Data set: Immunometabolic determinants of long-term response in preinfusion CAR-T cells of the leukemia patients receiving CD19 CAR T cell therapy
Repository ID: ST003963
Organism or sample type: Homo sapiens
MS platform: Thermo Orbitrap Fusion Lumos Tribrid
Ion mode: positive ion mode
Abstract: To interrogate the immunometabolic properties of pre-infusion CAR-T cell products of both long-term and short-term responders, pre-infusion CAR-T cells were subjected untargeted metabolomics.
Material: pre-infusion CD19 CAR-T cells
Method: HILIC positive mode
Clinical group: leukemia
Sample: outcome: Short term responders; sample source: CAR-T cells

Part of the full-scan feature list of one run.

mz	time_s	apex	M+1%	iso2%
116.9858	671	9.0e4	-	-
335.9470	672	1.0e5	-	-
197.0921	672	1.0e5	-	-
99.0552	673	5.0e5	-	-
140.0818	673	2.2e5	-	-
112.9784	673	9.8e4	-	-
72.0807	673	2.3e5	-	-
161.0920	673	1.5e5	-	-
197.1034	673	1.4e5	-	-
110.0712	673	1.4e5	-	-
113.0709	674	5.9e5	-	-
170.0812	674	9.6e4	-	-
104.0706	674	6.1e5	-	-
72.0443	674	2.3e5	-	-
131.0815	674	2.0e5	-	-
149.0710	674	2.0e5	-	-
98.9752	674	1.7e5	-	-
144.0656	674	1.3e5	-	-
136.0756	674	1.2e5	-	-
215.1027	674	1.1e5	-	-
86.0600	675	4.1e5	-	-
88.0757	675	3.7e5	-	-
137.0588	675	1.9e5	-	-
87.0440	675	2.1e5	-	-
112.0757	675	1.4e5	-	-
160.1161	676	3.3e5	-	-
215.1391	676	2.8e5	-	-
171.1128	676	1.7e5	-	-
126.0550	677	7.0e5	-	-
125.0709	677	6.1e5	-	-
109.0760	677	2.7e5	-	-
153.0659	677	1.6e5	-	-
138.0549	677	1.2e5	-	-
181.0972	677	1.1e5	-	-
133.0971	677	1.1e5	-	-
158.0812	677	9.6e4	-	-
187.1078	677	5.0e5	-	-
99.0552	677	4.1e5	-	-
202.1267	679	1.2e5	-	-
143.9948	679	1.1e5	-	-
